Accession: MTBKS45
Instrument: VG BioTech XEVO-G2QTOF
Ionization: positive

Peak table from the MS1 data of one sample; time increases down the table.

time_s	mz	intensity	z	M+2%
503	112.516	4.4e2	-	-
503	284.912	3.8e2	-	-
503	182.986	6.2e2	-	-
503	234.194	3.5e2	-	-
504	469.281	6.3e2	-	-
504	307.231	5.1e2	-	-
504	141.957	4.0e2	-	-
504	158.003	3.6e2	-	-
504	113.963	3.3e2	-	-
504	140.996	4.2e2	-	-
504	307.227	4.9e2	-	-
504	251.200	3.4e2	-	-
504	263.127	3.7e2	-	-
505	307.229	5.9e2	-	-
505	215.181	7.3e2	-	-
505	129.128	6.4e2	-	-
505	326.246	4.4e2	-	-
505	113.965	3.8e2	-	-
505	98.513	3.9e2	-	-
506	102.129	4.1e2	-	-
506	234.193	3.4e2	-	-
507	469.283	7.5e2	1	-
507	186.982	6.1e2	-	-
507	182.985	5.7e2	-	-
507	223.989	3.3e2	-	-
508	326.240	5.0e2	-	-
508	307.231	4.4e2	-	-
508	89.509	3.8e2	-	-
508	154.991	3.5e2	-	-
508	171.149	3.4e2	-	-
509	110.523	4.3e2	-	-
509	284.915	3.8e2	-	-
510	325.242	4.5e2	-	-
510	199.990	3.3e2	-	-
510	169.979	5.3e2	-	-
510	158.006	4.2e2	-	-
510	182.987	6.2e2	-	-
511	141.984	5.1e2	-	-
511	325.237	4.5e2	-	-
511	186.980	3.4e2	-	-
512	141.960	6.2e2	-	-
512	171.994	3.7e2	-	-
512	141.957	4.1e2	-	-
512	223.989	3.4e2	-	-
513	284.913	3.4e2	-	-
513	113.018	6.9e2	-	-
513	98.514	3.7e2	-	-
513	186.983	5.3e2	-	-
514	182.987	4.5e2	-	-
514	143.960	3.3e2	-	-
514	89.506	7.3e2	-	-
514	91.502	3.6e2	-	-
515	140.997	3.9e2	-	-
515	368.150	5.7e2	-	-
515	215.180	3.6e2	-	-
516	91.504	6.7e2	-	-
516	307.229	4.5e2	1	-
516	112.519	7.9e2	-	-
516	186.982	6.7e2	-	-
516	326.239	3.6e2	-	-
516	182.987	5.8e2	-	-
516	659.365	3.5e2	-	-
517	497.313	8.2e2	-	-
517	110.523	3.5e2	-	-
517	243.213	3.8e2	-	-
517	241.886	3.4e2	-	-
517	368.152	8.3e2	-	-
517	131.533	3.9e2	-	-
517	169.977	3.6e2	-	-
517	154.992	3.5e2	-	-
517	367.655	4.7e2	-	-
518	261.225	6.6e2	-	-
518	366.153	4.8e2	-	-
518	326.243	4.0e2	-	-
518	354.273	8.0e2	-	-
518	335.259	5.8e2	-	-
519	140.998	3.7e2	-	-
519	186.981	4.1e2	-	-
519	284.913	3.6e2	-	-
519	98.513	3.2e2	-	-
519	91.505	4.9e2	-	-
520	89.506	6.0e2	-	-
520	128.952	5.4e2	-	-
520	112.521	5.0e2	-	-
520	354.269	3.6e2	-	-
520	143.960	4.0e2	-	-
520	367.149	5.9e2	-	-
520	111.118	5.5e2	-	-
520	140.997	4.7e2	-	-
520	91.499	3.6e2	-	-
521	364.321	5.2e2	-	-
521	171.151	3.5e2	-	-
521	182.967	3.3e2	-	-
522	335.261	6.4e2	-	-
522	113.018	7.3e2	-	-
522	186.983	6.3e2	-	-
522	477.285	3.8e2	-	-
522	113.965	3.4e2	-	-
522	141.961	4.7e2	-	-
522	171.148	3.6e2	-	-
523	91.505	6.2e2	-	-
523	169.978	3.5e2	-	-
523	91.501	3.7e2	-	-
523	223.989	3.4e2	-	-
524	130.968	6.2e2	-	-
524	477.281	3.3e2	-	-
524	199.988	3.8e2	-	-
524	492.275	3.4e2	-	-
524	131.535	3.7e2	-	-
525	91.502	3.6e2	-	-
525	141.985	5.2e2	-	-
525	114.018	4.0e2	-	-
525	137.989	3.4e2	-	-
525	143.959	3.6e2	-	-
525	158.006	3.6e2	-	-
526	476.278	5.3e2	-	-
526	287.626	4.8e2	-	-
526	284.912	3.3e2	-	-
526	89.504	4.9e2	-	-
526	140.994	4.6e2	-	-
526	91.502	4.7e2	-	-
526	102.129	3.5e2	-	-
527	115.965	3.5e2	-	-
528	91.507	4.3e2	-	-
528	154.991	4.0e2	-	-
528	110.522	3.3e2	-	-
529	241.887	3.3e2	-	-
529	519.336	4.5e2	-	-
529	223.991	3.6e2	-	-
529	358.162	3.3e2	2	-
529	354.278	5.9e2	1	-
529	354.273	8.4e2	1	-
529	91.505	4.9e2	-	-
529	171.151	3.5e2	-	-
529	368.153	6.0e2	2	-
530	89.505	4.3e2	-	-
530	286.127	5.9e2	-	-
530	156.991	3.7e2	-	-
531	140.995	3.5e2	-	-
532	354.273	6.4e2	-	-
532	99.513	3.7e2	-	-
532	368.146	3.5e2	-	-
532	468.310	5.1e2	-	-
532	171.148	3.4e2	-	-
533	335.258	4.5e2	-	-
533	130.968	6.0e2	-	-
533	477.287	7.1e2	-	-
534	186.980	5.5e2	-	-
534	91.503	5.3e2	-	-
534	458.267	4.4e2	-	-
534	90.499	3.7e2	-	-
535	284.912	4.4e2	-	-
535	141.960	5.4e2	-	-
535	102.129	4.2e2	-	-
535	241.886	3.6e2	-	-
535	186.983	6.7e2	-	-
535	353.267	4.3e2	-	-
535	89.507	6.1e2	-	-
535	128.951	3.8e2	-	-
536	184.076	4.4e2	-	-
536	89.504	3.9e2	-	-
536	130.965	4.1e2	-	-
536	278.638	5.4e2	-	-
536	279.091	3.3e2	-	-
536	546.281	5.5e2	-	-
537	184.072	3.6e2	-	-
537	288.625	6.1e2	-	-
537	143.958	3.3e2	-	-
537	91.505	7.3e2	-	-
537	286.126	3.6e2	-	-
537	546.287	4.4e2	-	-
538	140.997	4.6e2	-	-
538	89.505	5.5e2	-	-
538	279.097	3.3e2	-	-
538	184.075	4.7e2	1	-
538	128.951	3.8e2	-	-
539	288.623	3.3e2	2	-
539	112.522	4.9e2	-	-
539	359.240	3.3e2	-	-
540	452.244	7.4e2	-	-
540	140.996	5.4e2	-	-
540	90.503	8.3e2	-	-
540	130.967	4.1e2	-	-
541	156.992	4.0e2	-	-
541	141.961	4.9e2	-	-
541	102.129	4.2e2	-	-
541	114.017	3.5e2	-	-
542	89.507	6.0e2	-	-
542	91.505	6.9e2	-	-
542	171.148	3.4e2	-	-
543	90.500	5.8e2	-	-
543	366.341	3.8e2	-	-
543	182.986	5.1e2	-	-
543	141.963	4.0e2	-	-
544	140.996	4.5e2	-	-
544	171.151	3.4e2	-	-
544	130.968	4.6e2	-	-
544	128.952	3.5e2	-	-
544	91.507	4.5e2	-	-
544	182.986	5.0e2	-	-
544	143.959	3.8e2	-	-
545	110.522	4.4e2	-	-
545	165.985	3.3e2	-	-
545	89.508	6.5e2	-	-
546	518.333	4.8e2	-	-
547	89.507	6.9e2	-	-
547	143.961	3.7e2	-	-
548	90.499	3.7e2	-	-
548	143.960	3.6e2	-	-
548	171.153	3.5e2	-	-
549	186.981	6.2e2	-	-
549	131.534	3.7e2	-	-
549	140.996	5.1e2	-	-
549	102.129	4.6e2	-	-
549	284.911	4.5e2	-	-
550	91.502	4.6e2	-	-
550	90.497	3.4e2	-	-
550	518.323	3.6e2	-	-
550	182.963	3.4e2	-	-
551	131.533	3.6e2	-	-
551	182.965	3.6e2	-	-
551	89.507	5.0e2	-	-
552	174.956	3.4e2	-	-
552	91.501	4.2e2	-	-
552	171.147	3.3e2	-	-
553	284.913	4.2e2	-	-
553	182.962	3.5e2	-	-
553	140.994	4.9e2	-	-
553	154.969	3.4e2	-	-
553	186.982	5.2e2	-	-
554	182.964	5.0e2	-	-
555	397.387	3.8e2	-	-
555	130.970	4.7e2	-	-
555	90.501	7.2e2	-	-
555	143.960	3.8e2	-	-
555	89.508	5.3e2	-	-
555	397.381	3.3e2	-	-
555	140.994	4.5e2	-	-
555	284.915	3.4e2	-	-
556	186.982	7.7e2	1	-
556	99.513	4.3e2	-	-
556	277.218	4.0e2	-	-
557	154.990	3.7e2	-	-
557	141.984	6.0e2	-	-
557	112.518	6.1e2	-	-
557	261.222	3.4e2	-	-
558	357.243	4.8e2	-	-
558	182.987	5.3e2	-	-
558	223.987	3.4e2	-	-
558	284.911	3.8e2	-	-
559	330.132	4.3e2	-	-
559	182.986	4.3e2	-	-
559	130.967	4.1e2	-	-
559	171.150	3.5e2	-	-
560	143.959	3.7e2	-	-
560	141.960	4.6e2	-	-
560	141.958	4.0e2	-	-
560	424.276	3.5e2	-	-
561	156.992	3.4e2	-	-
561	284.911	3.5e2	-	-
562	131.535	4.8e2	-	-
562	102.129	3.6e2	-	-
562	337.275	5.5e2	-	-
562	140.999	4.5e2	-	-
563	240.097	4.0e2	-	-
563	143.960	3.5e2	-	-
563	397.381	3.4e2	-	-
563	89.508	6.0e2	-	-
563	110.522	3.9e2	-	-
564	522.350	3.4e2	-	-
564	182.987	4.5e2	1	-
564	288.636	3.9e2	-	-
564	201.975	3.4e2	-	-
564	140.996	5.4e2	-	-
564	115.966	3.7e2	-	-
565	223.990	4.6e2	-	-
565	182.963	3.6e2	-	-
565	131.534	4.5e2	-	-
566	99.513	4.4e2	-	-
566	141.959	3.5e2	-	-
566	186.982	6.9e2	-	-
566	143.958	3.3e2	-	-
567	90.501	7.6e2	-	-
567	99.513	4.0e2	-	-
567	521.347	4.3e2	-	-
568	110.522	3.4e2	-	-
568	102.129	4.7e2	-	-
568	186.983	6.1e2	-	-
568	353.273	4.2e2	-	-
568	156.992	4.0e2	-	-
569	140.996	5.4e2	-	-
569	284.912	4.7e2	-	-
569	482.319	3.3e2	-	-
570	353.275	4.0e2	-	-
570	353.268	5.6e2	-	-
570	186.957	5.5e2	-	-
570	223.990	4.9e2	-	-
571	182.963	4.7e2	-	-
571	223.987	3.3e2	-	-
571	171.151	3.6e2	-	-
572	186.958	5.9e2	-	-
572	482.328	3.4e2	-	-
572	140.991	3.4e2	-	-
572	143.960	4.7e2	-	-
572	243.888	3.7e2	-	-
573	141.959	4.3e2	-	-
573	128.952	3.3e2	-	-
573	141.984	6.7e2	-	-
574	243.888	3.6e2	-	-
574	89.504	3.9e2	-	-
574	460.278	3.8e2	-	-
575	89.510	5.3e2	-	-
575	186.953	4.3e2	-	-
575	452.247	4.9e2	1	-
575	182.988	4.3e2	-	-
575	130.968	3.9e2	-	-
575	90.500	4.1e2	-	-
576	289.631	5.0e2	-	-
576	289.133	4.6e2	-	-
577	186.983	8.0e2	-	-
577	89.507	6.0e2	-	-
577	182.962	3.3e2	-	-
577	548.302	3.4e2	-	-
577	523.354	3.5e2	-	-
577	240.100	5.6e2	-	-
578	287.132	4.8e2	-	-
578	412.211	7.4e2	-	-
578	90.501	5.9e2	-	-
578	284.909	3.6e2	-	-
578	99.513	4.0e2	-	-
579	223.990	5.5e2	-	-
579	182.964	4.2e2	-	-
579	142.993	3.3e2	-	-
579	154.992	3.3e2	-	-
579	186.958	4.6e2	-	-
579	287.635	4.3e2	-	-
579	284.913	4.2e2	-	-
579	109.523	3.7e2	-	-
579	102.129	4.9e2	-	-
579	452.248	4.7e2	-	-
579	143.961	4.4e2	-	-
579	110.521	3.7e2	-	-
580	243.885	3.5e2	-	-
580	182.986	4.2e2	-	-
580	91.502	6.1e2	-	-
580	171.150	4.1e2	-	-
581	140.996	7.1e2	-	-
581	131.534	4.6e2	-	-
581	182.961	4.3e2	-	-
582	261.221	3.3e2	-	-
582	90.500	6.1e2	-	-
582	99.512	3.9e2	-	-
582	186.983	7.5e2	-	-
582	201.975	3.8e2	-	-
582	156.992	3.5e2	-	-
582	131.535	4.2e2	-	-
582	143.960	3.9e2	-	-
582	110.523	3.9e2	-	-
582	114.018	3.7e2	-	-
582	223.988	4.1e2	-	-
583	171.149	3.6e2	-	-
583	182.986	3.7e2	-	-
583	178.989	3.5e2	-	-
583	284.911	8.0e2	-	-
583	141.960	5.5e2	-	-
584	186.955	4.5e2	-	-
584	256.915	3.7e2	-	-
584	521.344	3.5e2	-	-
584	223.991	4.5e2	-	-
584	331.286	3.3e2	-	-
584	141.984	5.5e2	-	-
584	241.883	3.4e2	-	-
585	141.986	5.9e2	-	-
585	313.274	3.6e2	-	-
585	89.507	6.0e2	-	-
585	182.963	5.4e2	-	-
586	204.140	7.9e2	-	-
586	235.173	4.3e2	-	-
586	241.884	3.5e2	-	-
586	114.017	3.7e2	-	-
587	235.169	5.3e2	-	-
587	182.986	3.6e2	-	-
587	520.346	3.9e2	-	-
588	223.990	5.9e2	-	-
588	99.513	4.6e2	-	-
588	520.339	5.1e2	-	-
588	90.497	3.3e2	-	-
588	91.506	8.3e2	-	-
589	284.912	5.7e2	-	-
589	186.959	7.0e2	-	-
589	112.514	3.9e2	-	-
589	131.534	5.0e2	-	-
589	141.961	4.0e2	-	-
589	156.991	3.6e2	-	-
589	154.971	3.5e2	-	-
590	182.987	3.8e2	-	-
590	171.150	4.2e2	-	-
590	520.345	3.6e2	-	-
591	234.195	5.5e2	-	-
591	102.127	3.3e2	-	-
